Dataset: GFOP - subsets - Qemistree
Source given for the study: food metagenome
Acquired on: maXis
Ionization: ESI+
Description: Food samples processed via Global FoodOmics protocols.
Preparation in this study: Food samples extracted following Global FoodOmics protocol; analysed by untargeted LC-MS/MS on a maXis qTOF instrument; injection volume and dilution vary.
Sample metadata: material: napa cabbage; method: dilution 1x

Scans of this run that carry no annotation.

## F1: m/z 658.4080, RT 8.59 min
135.1163   13
152.1420   23
183.0415   17
201.0526   12
254.1739   65
272.1849   100
273.1892   19
335.2577   28
532.4006   80
533.4034   26

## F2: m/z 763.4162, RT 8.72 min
184.0724   18
307.2387   9
337.1997   7
575.5041   22
576.5104   10
637.4073   89
638.4094   51
639.4088   10
655.4260   10
763.4146   100

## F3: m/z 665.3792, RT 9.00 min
148.9975   31
387.1537   6
517.3871   5
518.3939   6
523.4345   12
539.3707   100
540.3757   37
541.3758   4
557.3813   7
665.3786   61

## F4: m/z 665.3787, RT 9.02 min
148.9979   40
465.2344   6
517.3922   8
523.4365   11
524.4398   6
539.3710   100
540.3725   35
541.3854   9
557.3793   9
665.3814   60

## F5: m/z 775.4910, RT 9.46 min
184.0733   43
315.2309   84
316.2350   22
335.2574   36
371.2600   99
372.2623   24
389.2697   21
649.4796   100
650.4854   56
651.4417   21

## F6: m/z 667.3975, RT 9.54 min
148.9977   34
333.2057   12
520.4376   16
541.3878   97
542.3899   51
543.3987   15
664.4375   77
664.9384   62
665.4399   30
667.3961   100

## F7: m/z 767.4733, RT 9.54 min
148.9997   2
184.0725   6
489.2445   5
490.2475   2
491.2655   4
519.2957   4
764.4177   2
765.4377   2
765.4960   2
767.4722   100

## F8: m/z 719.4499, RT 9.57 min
123.0440   20
235.1699   21
263.1635   100
281.1739   25
313.2745   45
337.2011   27
575.4298   68
576.4357   31
593.4402   56
594.4462   21

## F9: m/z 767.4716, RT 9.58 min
184.0734   100
185.0759   10
335.2545   4
489.2501   11
764.4133   9
764.5095   9
765.4302   4
765.4844   5
765.5205   6
767.4703   75

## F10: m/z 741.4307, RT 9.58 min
321.1667   7
337.1992   8
359.1781   5
583.4315   6
615.4230   100
616.4269   46
617.4279   11
619.3961   9
633.4374   12
741.4305   90

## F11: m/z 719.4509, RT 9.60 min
235.1687   17
263.1639   100
264.1672   19
281.1746   20
313.2741   35
337.2011   22
575.4326   56
576.4336   25
593.4409   57
594.4443   21

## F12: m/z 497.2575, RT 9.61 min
97.0277   11
149.1315   13
189.0053   14
203.0215   11
225.0402   16
332.1575   14
335.2568   16
494.5107   10
494.5641   100
495.5717   54

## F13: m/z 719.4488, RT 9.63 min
235.1695   22
263.1646   100
264.1677   16
281.1751   22
313.2739   35
337.2004   25
575.4307   58
576.4331   24
593.4401   45
594.4433   20

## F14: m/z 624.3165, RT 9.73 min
561.2866   24
562.2898   10
621.3076   100
622.0286   26
622.3105   49

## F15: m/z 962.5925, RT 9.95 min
335.2608   2
681.3488   7
682.3525   2
683.3638   4
684.3575   1
799.5419   2
962.5902   100

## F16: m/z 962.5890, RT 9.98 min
681.3453   9
682.3477   2
683.3580   4
684.3609   3
799.5334   1
800.5320   1
959.5805   1
962.5892   100

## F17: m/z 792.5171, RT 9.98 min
184.0732   40
185.0750   11
317.2484   40
333.2448   23
373.2735   52
374.2776   14
651.4974   100
652.4990   52
667.4938   32
668.5005   13

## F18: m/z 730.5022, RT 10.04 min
183.0419   7
184.0724   20
239.2398   12
313.2744   10
495.4079   7
589.4827   100
590.4855   53
591.4908   9
603.5342   11
609.4511   14

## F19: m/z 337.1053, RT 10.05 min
71.0858   30
79.0540   33
88.0755   100
337.1047   79

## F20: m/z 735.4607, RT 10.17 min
121.1008   5
219.1734   11
263.2371   4
275.2003   16
304.2642   10
335.2584   10
597.4876   100
598.4917   31
609.4506   43
610.4547   19

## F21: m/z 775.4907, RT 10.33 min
184.0736   100
261.2215   7
315.2323   33
316.2349   9
335.2574   25
339.2904   15
371.2582   35
372.2620   9
649.4819   36
650.4849   16

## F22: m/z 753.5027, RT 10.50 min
183.0416   18
184.0732   100
313.2749   27
315.2315   67
371.2574   54
372.2619   16
389.2682   16
595.4725   36
627.4974   54
628.5019   29

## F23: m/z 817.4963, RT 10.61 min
148.9969   36
673.4797   72
674.4828   38
691.4913   23
799.4880   100
800.4924   57
814.5336   29
815.0388   26
815.5370   15
817.4977   17

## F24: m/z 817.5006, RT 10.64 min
148.9972   35
673.4805   71
674.4828   31
691.4924   19
799.4889   100
800.4922   52
814.5353   33
815.0359   34
815.5359   18
817.4986   16

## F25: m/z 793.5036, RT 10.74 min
249.1846   100
250.1882   18
333.2425   16
667.4932   42
668.4969   21
669.5047   9
671.5228   4
793.4998   4

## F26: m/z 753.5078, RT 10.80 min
183.0413   35
313.2736   59
315.2321   58
317.2478   87
371.2579   59
373.2739   75
627.4979   60
628.5033   31
629.5131   100
630.5160   38

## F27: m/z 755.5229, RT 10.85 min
183.0417   36
184.0738   32
313.2733   66
315.2314   59
317.2473   81
371.2592   49
373.2747   76
627.4978   65
629.5118   100
630.5187   48

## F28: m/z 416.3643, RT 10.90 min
123.0788   5
150.0678   18
151.0751   100
152.0803   17
177.0908   5
191.1068   18
205.1232   5
416.3655   21

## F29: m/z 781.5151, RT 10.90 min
183.0417   4
184.0732   11
261.2217   7
335.2572   8
595.4720   100
596.4750   38
597.4790   8

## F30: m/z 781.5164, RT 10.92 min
121.1016   5
135.1166   5
183.0414   5
184.0734   16
261.2212   7
335.2580   9
595.4722   100
596.4755   38
597.4801   8

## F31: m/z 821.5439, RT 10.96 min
98.0716   6
100.0764   4
101.0709   100
102.0728   4
595.4713   35
596.4741   15
597.4769   5

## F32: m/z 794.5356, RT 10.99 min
183.0415   5
249.1838   11
261.2225   7
333.2397   11
335.2552   8
595.4716   100
596.4769   37
597.4800   7
669.5092   10
791.5322   5

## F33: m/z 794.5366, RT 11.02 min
121.1007   5
135.1145   4
183.0392   4
249.1836   11
261.2173   7
335.2630   7
595.4722   100
596.4754   37
597.4761   7
669.5043   7

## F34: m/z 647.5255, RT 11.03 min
147.1168   5
165.1263   5
289.2516   15
313.2736   17
317.2475   100
318.2488   13
335.2589   5
391.2776   9
392.2850   6
647.5262   14

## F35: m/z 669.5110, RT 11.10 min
165.1271   7
289.2522   13
317.2487   100
318.2484   25
319.2600   15
335.2546   23
336.2592   7
391.2828   11
667.4015   25
669.5071   28

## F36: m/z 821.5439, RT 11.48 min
101.0709   100
102.0747   4
595.4696   24
596.4808   10

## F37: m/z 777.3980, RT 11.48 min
121.0997   5
183.0400   5
184.0726   18
261.2223   9
335.1508   5
335.2595   9
595.4714   100
596.4747   29

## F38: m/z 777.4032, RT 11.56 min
121.1020   4
183.0408   5
184.0731   15
261.2220   8
335.1512   6
335.2596   10
595.4722   100
596.4757   31

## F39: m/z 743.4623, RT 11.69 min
148.9974   100
465.2378   13
571.4711   17
597.4868   38
598.4937   15
617.4542   35
618.4548   17
619.4683   67
620.4731   23
743.4609   35

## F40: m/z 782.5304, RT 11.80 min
123.0912   6
124.0872   8
183.0412   5
184.0725   14
317.2449   7
337.2708   5
595.4705   8
597.4880   100
598.4899   40
599.4980   8

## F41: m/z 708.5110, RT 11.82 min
495.2658   60
496.2682   17
551.3301   78
552.3331   38
607.3914   100
608.3953   39
609.4006   9
663.4545   86
664.4575   43
665.4622   9

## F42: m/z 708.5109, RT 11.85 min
439.2061   13
495.2650   70
496.2669   17
551.3290   92
552.3306   29
607.3907   100
608.3954   42
663.4517   96
664.4557   47
665.4561   8

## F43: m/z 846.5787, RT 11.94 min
123.0920   21
124.0871   100
125.0825   36
595.4741   4
597.4883   64
598.4886   26
599.4932   7
843.5089   7

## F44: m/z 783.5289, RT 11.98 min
183.0408   6
184.0731   11
263.2372   5
595.4766   4
597.4882   100
598.4910   30
599.4977   6
659.4092   5

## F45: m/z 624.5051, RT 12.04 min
540.0066   11
558.0159   4
622.0285   100

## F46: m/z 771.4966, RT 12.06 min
148.9975   100
249.1855   19
465.2372   13
597.4874   33
598.4912   17
623.5031   26
624.5057   13
645.4861   72
646.4882   33
771.4921   79

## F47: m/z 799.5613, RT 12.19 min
97.0775   6
98.0725   8
101.0495   10
101.0713   100
573.4829   15
574.4928   7

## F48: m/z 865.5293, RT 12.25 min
165.1135   3
166.0984   3
533.2546   26
534.2580   11
592.2679   28
593.2748   67
594.2788   25
595.2791   6
865.5261   100

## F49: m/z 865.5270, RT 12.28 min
533.2552   35
534.2580   14
592.2690   30
593.2752   86
594.2809   29
595.2838   6
865.5264   100

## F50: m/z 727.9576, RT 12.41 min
121.1002   9
148.9967   10
183.0408   15
261.2209   8
573.4878   13
598.4875   17
599.5015   100
600.5074   39
601.5118   14
724.4860   16

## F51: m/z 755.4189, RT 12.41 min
183.0399   6
239.2331   5
279.0903   4
313.2720   4
335.1523   6
573.4880   100
574.4919   29

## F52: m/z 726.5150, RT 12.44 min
148.9978   83
183.0424   16
575.4907   28
596.4691   19
597.4804   100
598.4870   22
599.5036   88
600.5079   34
723.4824   92
724.4866   21

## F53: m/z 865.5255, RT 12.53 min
165.1112   10
166.0998   11
533.2526   15
534.2532   5
592.2676   27
593.2747   100
594.2789   40
595.2797   12
865.5243   39

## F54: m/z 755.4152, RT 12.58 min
135.1172   4
183.0413   6
225.0418   5
261.2200   5
313.2756   5
335.1502   4
573.4869   100
574.4916   31

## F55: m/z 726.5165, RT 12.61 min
148.9978   58
183.0426   15
575.4934   20
596.4719   16
597.4808   47
598.4866   15
599.5031   100
600.5049   37
723.4858   54
724.4884   15

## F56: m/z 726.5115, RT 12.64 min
148.9966   54
183.0414   10
575.4936   20
597.4791   46
598.4824   14
599.5026   100
600.5071   36
601.5078   12
723.4830   58
724.4868   13

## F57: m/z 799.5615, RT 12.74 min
101.0711   100
102.0746   6
573.4856   13
574.4948   4
599.4991   6
